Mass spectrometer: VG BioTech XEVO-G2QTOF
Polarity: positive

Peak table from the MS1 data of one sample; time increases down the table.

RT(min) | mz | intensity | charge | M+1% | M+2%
0.05 | 163.943 | 3.7e2 | 1 | 13 | -
0.08 | 142.960 | 4.0e2 | - | - | -
0.09 | 145.928 | 3.3e2 | - | - | -
0.09 | 163.940 | 5.5e2 | - | - | -
0.11 | 107.951 | 3.0e2 | - | - | -
0.12 | 117.935 | 3.4e2 | - | - | -
0.15 | 143.959 | 4.2e2 | - | - | -
0.16 | 145.930 | 3.4e2 | - | - | -
0.17 | 184.987 | 2.9e2 | - | - | -
0.19 | 159.968 | 4.1e2 | - | - | -
0.19 | 117.936 | 3.7e2 | - | - | -
0.19 | 118.940 | 4.1e2 | - | - | -
0.22 | 163.937 | 3.1e2 | - | - | -
0.27 | 139.964 | 3.7e2 | - | - | -
0.27 | 182.986 | 5.2e2 | - | - | -
0.28 | 107.951 | 3.2e2 | - | - | -
0.29 | 139.963 | 3.1e2 | - | - | -
0.30 | 182.985 | 5.9e2 | - | - | -
0.30 | 159.968 | 5.0e2 | - | - | -
0.30 | 143.959 | 4.4e2 | - | - | -
0.32 | 117.935 | 3.6e2 | - | - | -
0.33 | 118.942 | 5.0e2 | - | - | -
0.33 | 184.985 | 3.1e2 | - | - | -
0.34 | 96.961 | 2.9e2 | - | - | -
0.34 | 117.934 | 3.3e2 | - | - | -
0.36 | 163.936 | 3.7e2 | - | - | -
0.37 | 159.965 | 4.7e2 | - | - | -
0.38 | 113.961 | 5.4e2 | - | - | -
0.38 | 143.956 | 4.7e2 | - | - | -
0.38 | 182.982 | 5.3e2 | - | - | -
0.42 | 145.930 | 3.7e2 | - | - | -
0.42 | 163.938 | 3.7e2 | - | - | -
0.44 | 163.940 | 4.5e2 | - | - | -
0.44 | 184.984 | 3.5e2 | - | - | -
0.45 | 159.966 | 4.6e2 | - | - | -
0.46 | 139.962 | 3.0e2 | - | - | -
0.47 | 128.953 | 5.3e2 | - | - | -
0.49 | 163.940 | 4.8e2 | - | - | -
0.50 | 117.935 | 4.3e2 | - | - | -
0.50 | 128.947 | 4.4e2 | - | - | -
0.50 | 159.964 | 3.2e2 | - | - | -
0.51 | 139.963 | 2.9e2 | - | - | -
0.53 | 142.958 | 3.3e2 | - | - | -
0.53 | 163.940 | 4.0e2 | - | - | -
0.56 | 145.929 | 3.2e2 | - | - | -
0.57 | 182.985 | 5.3e2 | - | - | -
0.58 | 143.960 | 3.1e2 | - | - | -
0.61 | 182.984 | 5.3e2 | - | - | -
0.61 | 184.984 | 3.5e2 | - | - | -
0.62 | 159.967 | 3.8e2 | - | - | -
0.62 | 145.932 | 3.2e2 | - | - | -
0.63 | 143.959 | 4.0e2 | - | - | -
0.63 | 113.964 | 4.6e2 | - | - | -
0.63 | 145.929 | 3.6e2 | - | - | -
0.64 | 182.984 | 4.2e2 | - | - | -
0.64 | 163.940 | 5.5e2 | - | - | -
0.65 | 117.934 | 3.1e2 | - | - | -
0.66 | 186.950 | 3.9e2 | - | - | -
0.67 | 143.959 | 4.7e2 | - | - | -
0.67 | 184.985 | 3.0e2 | - | - | -
0.68 | 117.936 | 3.5e2 | - | - | -
0.68 | 182.987 | 4.3e2 | - | - | -
0.68 | 186.956 | 6.5e2 | - | - | -
0.68 | 117.933 | 3.3e2 | - | - | -
0.71 | 224.984 | 3.7e2 | - | - | -
0.71 | 231.916 | 3.8e2 | - | - | -
0.71 | 160.996 | 3.2e2 | - | - | -
0.72 | 226.995 | 2.9e2 | - | - | -
0.72 | 232.922 | 3.9e2 | - | - | -
0.72 | 265.018 | 3.5e2 | - | - | -
0.72 | 158.012 | 4.5e2 | - | - | -
0.72 | 243.991 | 3.2e2 | - | - | -
0.72 | 524.895 | 6.8e2 | - | - | -
0.72 | 411.929 | 5.3e2 | - | - | -
0.72 | 296.950 | 4.6e2 | - | - | -
0.72 | 298.943 | 3.6e2 | - | - | -
0.73 | 525.909 | 5.2e2 | - | - | -
0.73 | 316.954 | 4.6e2 | - | - | -
0.73 | 266.016 | 3.0e2 | - | - | -
0.73 | 414.880 | 3.0e2 | - | - | -
0.73 | 643.874 | 3.6e2 | - | - | -
0.73 | 356.924 | 3.4e2 | - | - | -
0.73 | 84.013 | 3.0e2 | - | - | -
0.73 | 160.992 | 3.1e2 | - | - | -
0.73 | 94.545 | 2.9e2 | - | - | -
0.73 | 450.903 | 7.7e2 | - | - | -
0.73 | 498.915 | 5.3e2 | - | - | -
0.73 | 499.915 | 3.3e2 | - | - | -
0.73 | 644.893 | 2.9e2 | - | - | -
0.73 | 610.889 | 6.4e2 | - | - | -
0.73 | 271.947 | 5.9e2 | - | - | -
0.73 | 272.944 | 4.4e2 | - | - | -
0.73 | 536.896 | 3.0e2 | - | - | -
0.74 | 287.959 | 6.3e2 | - | - | -
0.74 | 298.939 | 4.5e2 | 1 | 30 | -
0.74 | 288.954 | 5.4e2 | - | - | -
0.74 | 315.954 | 4.1e2 | - | - | -
0.74 | 413.916 | 4.0e2 | - | - | -
0.74 | 255.942 | 3.9e2 | - | - | -
0.74 | 755.865 | 3.3e2 | - | - | -
0.74 | 74.032 | 3.2e2 | - | - | -
0.74 | 415.873 | 3.2e2 | - | - | -
0.74 | 583.896 | 4.7e2 | - | - | -
0.74 | 470.913 | 3.4e2 | - | - | -
0.74 | 697.873 | 3.2e2 | 1 | 69 | 59
0.74 | 525.902 | 7.4e2 | - | - | -
0.74 | 288.963 | 4.1e2 | - | - | -
0.74 | 698.870 | 3.9e2 | 1 | 49 | -
0.74 | 140.961 | 3.3e2 | - | - | -
0.74 | 452.913 | 4.6e2 | 1 | 36 | 32
0.74 | 231.926 | 3.0e2 | - | - | -
0.75 | 496.907 | 6.6e2 | - | - | -
0.75 | 228.967 | 6.4e2 | - | - | -
0.75 | 643.885 | 6.3e2 | - | - | -
0.75 | 158.013 | 5.5e2 | - | - | -
0.75 | 497.910 | 5.4e2 | - | - | -
0.75 | 240.953 | 5.2e2 | - | - | -
0.75 | 243.994 | 4.4e2 | - | - | -
0.75 | 100.024 | 3.6e2 | - | - | -
0.75 | 868.833 | 3.3e2 | - | - | -
0.75 | 160.995 | 3.1e2 | - | - | -
0.75 | 582.895 | 7.2e2 | - | - | -
0.75 | 185.962 | 6.4e2 | - | - | -
0.75 | 498.899 | 6.0e2 | - | - | -
0.75 | 468.913 | 4.8e2 | - | - | -
0.75 | 527.906 | 4.7e2 | 1 | 50 | -
0.75 | 613.902 | 3.8e2 | - | - | -
0.75 | 469.917 | 3.7e2 | - | - | -
0.75 | 414.919 | 3.4e2 | - | - | -
0.75 | 186.961 | 3.4e2 | - | - | -
0.75 | 131.020 | 3.3e2 | - | - | -
0.75 | 82.537 | 7.4e2 | - | - | -
0.75 | 106.004 | 5.0e2 | - | - | -
0.75 | 337.970 | 3.8e2 | - | - | -
0.75 | 160.990 | 3.7e2 | - | - | -
0.75 | 146.168 | 3.0e2 | - | - | -
0.75 | 354.933 | 7.2e2 | - | - | -
0.75 | 243.997 | 6.0e2 | - | - | -
0.75 | 356.934 | 4.9e2 | - | - | -
0.75 | 453.902 | 4.4e2 | - | - | -
0.75 | 355.930 | 3.8e2 | - | - | -
0.75 | 243.001 | 6.4e2 | - | - | -
0.75 | 66.019 | 6.2e2 | - | - | -
0.75 | 584.891 | 6.2e2 | - | - | -
0.75 | 227.985 | 5.8e2 | - | - | -
0.75 | 288.958 | 5.2e2 | - | - | -
0.75 | 611.889 | 4.7e2 | - | - | -
0.76 | 204.969 | 7.7e2 | - | - | -
0.76 | 612.888 | 7.2e2 | 1 | 54 | -
0.76 | 107.001 | 5.8e2 | - | - | -
0.76 | 413.874 | 5.7e2 | - | - | -
0.76 | 316.950 | 4.8e2 | - | - | -
0.76 | 583.888 | 4.0e2 | - | - | -
0.76 | 753.863 | 3.4e2 | - | - | -
0.76 | 100.024 | 3.2e2 | - | - | -
0.76 | 66.020 | 4.7e2 | - | - | -
0.76 | 141.961 | 4.2e2 | - | - | -
0.76 | 528.898 | 3.9e2 | - | - | -
0.76 | 355.936 | 3.7e2 | - | - | -
0.76 | 414.868 | 3.2e2 | - | - | -
0.76 | 642.871 | 5.8e2 | - | - | -
0.76 | 524.913 | 5.0e2 | - | - | -
0.76 | 643.876 | 4.7e2 | - | - | -
0.76 | 414.923 | 3.8e2 | - | - | -
0.76 | 203.922 | 3.0e2 | - | - | -
0.76 | 583.894 | 4.8e2 | - | - | -
0.76 | 231.921 | 4.2e2 | - | - | -
0.76 | 356.929 | 3.1e2 | - | - | -
0.77 | 386.930 | 4.5e2 | - | - | -
0.77 | 314.960 | 4.3e2 | - | - | -
0.77 | 354.928 | 3.5e2 | - | - | -
0.77 | 149.953 | 3.0e2 | - | - | -
0.77 | 214.915 | 4.4e2 | - | - | -
0.77 | 271.942 | 3.6e2 | - | - | -
0.77 | 316.954 | 3.2e2 | - | - | -
0.77 | 496.912 | 6.1e2 | - | - | -
0.77 | 141.958 | 4.5e2 | - | - | -
0.77 | 297.947 | 4.0e2 | - | - | -
0.77 | 452.908 | 4.4e2 | - | - | -
0.77 | 186.958 | 3.4e2 | - | - | -
0.78 | 524.905 | 5.8e2 | - | - | -
0.78 | 216.948 | 3.0e2 | - | - | -
0.78 | 146.165 | 5.3e2 | - | - | -
0.78 | 352.891 | 4.4e2 | - | - | -
0.78 | 351.883 | 4.2e2 | - | - | -
0.79 | 604.779 | 3.7e2 | - | - | -
0.79 | 522.812 | 3.0e2 | - | - | -
0.79 | 324.868 | 5.2e2 | - | - | -
0.79 | 436.848 | 5.0e2 | - | - | -
0.79 | 352.884 | 6.0e2 | - | - | -
0.79 | 602.771 | 5.0e2 | - | - | -
0.79 | 406.843 | 3.2e2 | - | - | -
0.79 | 472.813 | 6.7e2 | 1 | 22 | -
0.79 | 304.891 | 6.2e2 | - | - | -
0.79 | 474.821 | 4.0e2 | - | - | -
0.80 | 656.712 | 7.6e2 | 1 | 14 | 57
0.80 | 574.748 | 5.4e2 | - | - | -
0.80 | 406.829 | 5.6e2 | - | - | -
0.80 | 276.869 | 3.1e2 | - | - | -
0.80 | 572.754 | 6.9e2 | - | - | -
